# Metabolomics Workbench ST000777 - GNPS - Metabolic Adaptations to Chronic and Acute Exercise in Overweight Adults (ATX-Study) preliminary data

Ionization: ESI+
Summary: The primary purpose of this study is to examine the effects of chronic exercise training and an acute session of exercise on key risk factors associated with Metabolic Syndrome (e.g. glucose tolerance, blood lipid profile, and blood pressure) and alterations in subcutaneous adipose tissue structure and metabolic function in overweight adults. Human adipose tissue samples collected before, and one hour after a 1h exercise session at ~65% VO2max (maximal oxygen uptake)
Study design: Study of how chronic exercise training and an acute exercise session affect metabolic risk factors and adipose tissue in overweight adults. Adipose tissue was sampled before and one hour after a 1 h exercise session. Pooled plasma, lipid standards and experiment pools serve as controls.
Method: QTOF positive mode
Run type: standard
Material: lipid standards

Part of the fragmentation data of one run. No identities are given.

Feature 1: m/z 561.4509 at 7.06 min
561.456:999 291.162:199 477.380:156 477.404:139 225.111:37 263.166:27

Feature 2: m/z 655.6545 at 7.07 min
614.465:999 534.522:886 264.264:463 596.439:440 655.652:404 535.537:280 536.524:274 538.545:235 102.131:154 552.531:132 596.472:110 537.528:91 338.239:62 578.438:54 103.088:34 88.113:32

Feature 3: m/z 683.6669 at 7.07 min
132.138:999 683.663:779 579.535:289 579.514:110 86.099:62 115.136:41 132.080:33

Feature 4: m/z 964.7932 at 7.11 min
574.515:999 964.797:434 413.268:176

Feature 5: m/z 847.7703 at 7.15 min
847.769:999 571.505:197 575.533:85 295.156:76 542.456:47 572.019:43 264.273:33 700.493:27 296.167:26 572.002:24 535.478:24 334.241:9

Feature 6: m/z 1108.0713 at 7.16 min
536.534:999 535.529:998 537.532:725 1108.063:573 553.539:410 554.537:405 555.541:377 534.525:319 552.536:194 264.269:158 518.520:88 556.539:40 535.501:39

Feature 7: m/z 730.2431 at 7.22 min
730.247:999 237.081:601 681.200:280 311.103:95 721.534:64 694.562:63 681.178:62 385.120:47 429.078:37 355.070:34 163.058:23 341.008:22

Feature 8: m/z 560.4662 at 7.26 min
560.473:999 133.090:38 57.076:25

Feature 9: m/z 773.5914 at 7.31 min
762.602:999 773.581:313 184.072:238 725.517:160 601.507:126 763.602:101 492.343:52 579.529:39 146.986:31

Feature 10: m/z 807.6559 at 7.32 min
579.533:999 807.658:577 720.549:545

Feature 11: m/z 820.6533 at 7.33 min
762.598:999 820.653:221 184.073:134

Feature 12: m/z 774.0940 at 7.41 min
762.600:999 763.602:801 774.087:431 184.073:288 725.509:167 492.347:77 579.539:71 601.512:65 726.524:62 726.495:43 146.984:38 580.534:38

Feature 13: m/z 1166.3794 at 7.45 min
1166.381:999 784.581:977 785.580:662 786.583:199 726.507:88 725.505:56 601.514:47 725.480:44 727.521:40 601.531:36 786.635:33 579.525:32

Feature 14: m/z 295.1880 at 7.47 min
234.906:999 201.043:616 113.948:406 175.011:287 278.180:272 216.896:240 174.009:215 166.094:210 158.048:205 277.215:181 194.095:151 193.114:75

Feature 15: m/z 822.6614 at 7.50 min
764.607:999 784.593:218 763.611:121 184.073:106 759.505:104 762.452:65 751.467:52 716.457:51 763.593:39 601.502:35 590.316:34 785.600:33 764.514:33 759.443:33 725.511:32

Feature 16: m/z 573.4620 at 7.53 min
573.468:999 59.063:173 453.187:48 513.247:17 490.317:17 314.284:7

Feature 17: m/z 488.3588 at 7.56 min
488.358:999 471.329:363 359.218:255 471.353:105 209.116:52 310.212:49 165.088:27 147.079:25 121.066:23

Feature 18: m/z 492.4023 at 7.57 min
102.128:999 492.404:891 363.169:188 475.297:175 419.234:129 101.113:56 251.046:48 307.105:47 100.110:36

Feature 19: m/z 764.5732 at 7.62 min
764.577:999 579.534:153 102.127:101 184.072:40 663.455:17 185.074:15 186.076:7 495.267:6 607.385:6

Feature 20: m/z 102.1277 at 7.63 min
102.130:999 60.083:287 60.047:264 58.068:21

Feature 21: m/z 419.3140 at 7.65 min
88.118:999 196.939:996 88.108:666 149.028:433

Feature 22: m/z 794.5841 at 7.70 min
794.585:999 132.138:512 699.279:158 758.502:119 608.586:118 741.349:104 446.983:81 86.099:31 699.255:25 404.300:19

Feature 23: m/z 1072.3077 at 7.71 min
1072.293:999 355.069:326 445.114:314 429.089:284 371.099:222 281.048:169 1037.245:155 664.457:99 1010.082:92 503.102:86 1021.248:61 223.062:57 341.011:35 173.157:25 147.064:12

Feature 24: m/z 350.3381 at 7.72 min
350.340:999 296.910:155 333.014:59 289.926:55 88.114:51 86.099:30 84.082:20 297.911:19 267.187:18 265.202:18 101.064:11

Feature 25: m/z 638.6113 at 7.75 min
638.610:999 311.300:185 88.111:107 413.267:80

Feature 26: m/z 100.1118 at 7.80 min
55.057:999 100.114:854 83.087:779 54.893:45 53.047:39

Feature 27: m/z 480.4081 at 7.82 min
88.112:999 89.116:369 372.972:107 393.235:76

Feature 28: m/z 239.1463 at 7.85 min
239.150:999 163.074:367 155.043:230 110.024:65

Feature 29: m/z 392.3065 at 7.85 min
149.022:999 150.026:468 167.033:124 280.164:81 271.939:81 168.037:64 71.089:38 279.160:36 121.028:35

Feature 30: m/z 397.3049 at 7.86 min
397.302:999 276.942:591 337.011:195 274.956:176 336.958:147 88.119:100 338.957:98 285.160:90 102.129:81 216.945:78 59.061:20

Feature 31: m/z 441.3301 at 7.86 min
321.057:999 276.992:928 88.112:838 295.148:574 260.966:360 59.064:343 155.079:278 354.195:210 273.025:184 257.003:179

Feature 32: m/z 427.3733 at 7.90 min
367.010:999 337.882:639 185.118:473 100.109:145

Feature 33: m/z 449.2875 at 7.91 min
449.287:999 59.063:691

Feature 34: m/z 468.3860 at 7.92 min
468.382:999 283.173:538 451.361:185 303.972:51 89.059:27

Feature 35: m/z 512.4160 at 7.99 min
512.411:999 327.201:360 133.083:73 89.063:69 383.273:45 495.402:34 133.089:18 417.085:16 88.112:14

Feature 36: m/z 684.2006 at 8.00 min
684.204:999 429.084:204 341.016:180 355.070:87 281.052:55 207.030:23 295.108:10

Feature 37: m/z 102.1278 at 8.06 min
102.130:999 60.084:267 60.048:258 58.069:20

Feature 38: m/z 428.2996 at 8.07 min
428.295:999 271.151:469 102.129:406 299.149:246 88.114:109 165.096:50 88.108:49 73.031:44 121.068:28

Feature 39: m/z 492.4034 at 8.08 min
102.128:999 492.411:712 363.179:102 475.292:72 419.236:59 307.109:39 101.110:31

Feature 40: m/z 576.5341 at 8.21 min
576.532:999 559.383:326 277.219:139 447.256:90 133.088:54 102.126:40 177.109:40 359.199:38 165.086:37 574.577:29 235.130:23 186.153:22 233.190:21 259.209:19 121.064:17 321.232:14 209.119:11 165.097:10

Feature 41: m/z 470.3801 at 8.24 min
470.383:999 88.112:151 385.175:81 59.067:56 385.125:41 453.275:22 410.059:21 88.120:19 285.182:17

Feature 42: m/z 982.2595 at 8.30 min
982.252:999 371.102:238 355.067:137 445.110:104 341.016:103 266.995:61 445.129:55 297.087:53 281.056:52 429.074:48 429.098:32 355.084:29

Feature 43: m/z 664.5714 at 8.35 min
664.578:999 629.529:679 496.267:505 552.334:434 608.388:304 551.327:159 439.203:154 647.540:142 495.269:137 377.260:124 440.207:108 646.554:101 608.431:88 604.314:88 608.408:83 88.112:69 124.970:62 277.217:60

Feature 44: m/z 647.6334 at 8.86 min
612.596:999 647.643:80 360.351:69 332.319:69 630.607:57 645.513:46 257.100:36

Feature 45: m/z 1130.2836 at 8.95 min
1130.294:999 371.102:137 355.070:120 445.119:112 429.086:97 341.016:39 281.053:36 519.134:19 266.996:18 223.063:7 297.078:7 503.098:5

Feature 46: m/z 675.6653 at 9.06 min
640.629:999 360.353:184 675.666:150 658.638:31

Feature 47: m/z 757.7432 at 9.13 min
757.745:999 697.590:303 100.112:183 337.241:130 338.245:116 83.087:17 696.606:13 398.295:12

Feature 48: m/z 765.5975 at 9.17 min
765.593:999 680.617:786 580.539:324 703.597:57 579.540:36

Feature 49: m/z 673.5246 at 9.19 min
638.614:999 639.624:281 640.634:181 656.604:129 358.349:122 359.341:41 638.571:36 640.669:30

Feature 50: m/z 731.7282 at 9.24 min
640.619:999 74.099:658 184.070:558 713.484:263 88.116:185

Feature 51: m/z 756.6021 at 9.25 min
756.605:999 696.584:357 337.240:247 397.294:25 416.304:14

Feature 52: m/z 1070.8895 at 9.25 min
680.618:999 413.265:966 1070.896:814

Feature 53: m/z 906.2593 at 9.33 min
906.259:999 429.088:138 355.069:102 341.018:54 281.051:47 221.084:34 503.106:23 889.240:15 266.999:15 207.033:11 295.103:11 577.128:10 651.140:9 415.031:8 369.127:8 400.986:8 147.066:7 326.968:7

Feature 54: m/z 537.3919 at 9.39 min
537.396:999 282.053:65 281.050:60 504.114:40 147.070:17 416.036:16

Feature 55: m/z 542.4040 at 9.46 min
542.403:999 507.346:471 225.006:215 495.322:147 525.333:126 525.207:126 88.112:108 235.029:101 507.326:99 413.277:45 102.129:33 482.195:24

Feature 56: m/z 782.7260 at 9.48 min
782.717:999 747.624:230 88.112:128 744.446:115 537.498:85 477.333:80 747.657:72 476.343:69 699.492:56 224.053:47 722.492:42 509.418:36 475.342:34 227.053:32 744.477:29 512.380:24 259.086:17 227.061:16

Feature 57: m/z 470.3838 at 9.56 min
470.385:999 349.960:177 88.113:137 289.959:58 410.037:55 385.186:53 284.175:34 100.117:27 305.886:12

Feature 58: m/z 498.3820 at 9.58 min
372.971:999 498.380:750 413.265:458 316.908:185 344.945:181 433.076:112 88.113:110 403.028:101 356.975:44 390.977:40 384.998:40 385.016:40 378.044:39 373.011:39

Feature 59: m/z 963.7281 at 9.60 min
963.731:999 655.491:129 291.233:122 347.260:26 329.253:10 673.509:8 903.406:7 235.169:6

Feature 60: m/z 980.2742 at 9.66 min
980.279:999 963.728:159 429.090:127 503.106:97 281.052:82 355.066:54 341.017:41 221.087:35 963.236:28 415.031:28 207.031:16 291.230:15 326.970:10 147.064:10 369.117:10 928.180:9 475.005:9 266.997:9

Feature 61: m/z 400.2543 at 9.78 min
383.282:999 271.154:755 88.113:609 400.251:336 339.971:118 209.116:107 165.090:82 279.929:80 133.087:65 339.948:59 205.111:57 177.110:48 121.066:44 89.061:43 57.072:41 381.927:39 147.082:39 327.204:36

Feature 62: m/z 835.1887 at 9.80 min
835.192:999 530.733:253 531.733:208 610.879:166 532.739:137 611.876:115 533.750:77 775.432:57 775.485:57 612.888:51 609.852:38 532.774:36 775.064:29 715.455:28 775.506:22 531.758:12 529.719:12

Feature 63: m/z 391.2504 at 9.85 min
149.023:999 167.033:143 279.159:105 261.148:32

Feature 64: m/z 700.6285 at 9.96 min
602.521:999 580.538:819 683.598:787 700.628:572 413.307:267 143.016:130 120.966:38

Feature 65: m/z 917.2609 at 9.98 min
917.265:999 371.103:249 355.072:198 430.090:154 373.104:140 357.068:131 429.085:124 356.069:122 281.050:111 341.022:107 267.000:90 372.097:87 445.108:55 342.020:48 445.136:48 282.048:41 447.114:34 446.115:34

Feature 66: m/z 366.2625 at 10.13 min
279.093:999 88.113:400 201.049:182 181.059:36 348.213:33

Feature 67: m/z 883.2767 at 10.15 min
883.274:999 578.818:283 579.821:254 611.880:145 580.830:139 610.868:136 612.878:64 581.838:54 613.894:31 609.864:19 614.903:9

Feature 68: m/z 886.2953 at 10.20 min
886.294:999 581.834:514 613.891:246 580.829:51 582.838:48 612.885:23 614.894:22

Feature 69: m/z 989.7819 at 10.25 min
908.530:999 954.604:341 822.469:317 904.715:233 904.750:216 972.604:138 954.581:137 656.285:113 635.776:111 355.070:104 972.642:103 926.532:101 822.496:95 445.110:93 402.971:89 88.110:88 926.561:67 907.282:67

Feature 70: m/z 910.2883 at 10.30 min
910.296:999 606.844:135 605.839:114 609.869:106 607.852:96 610.870:52 608.859:51 611.885:44 612.887:35 613.892:26 604.821:16 610.905:13 604.856:6 850.081:6 620.847:5 600.884:5

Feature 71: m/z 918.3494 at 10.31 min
613.892:999 918.351:969 614.894:105 612.885:104

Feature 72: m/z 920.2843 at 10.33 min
920.293:999 614.895:325 615.898:320 613.891:123 616.898:12

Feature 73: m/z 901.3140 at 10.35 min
901.317:999 613.891:364 612.884:326 596.859:306 597.864:170 611.893:67 601.506:57 596.832:44 611.909:29 609.875:29 612.861:19 603.539:19 597.901:19

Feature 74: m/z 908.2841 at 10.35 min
605.860:999 610.878:752 608.838:609 606.842:566 608.872:551 609.866:518 604.844:483 607.838:467 603.820:449 605.829:166 604.818:166 619.908:152 431.090:84 613.908:50
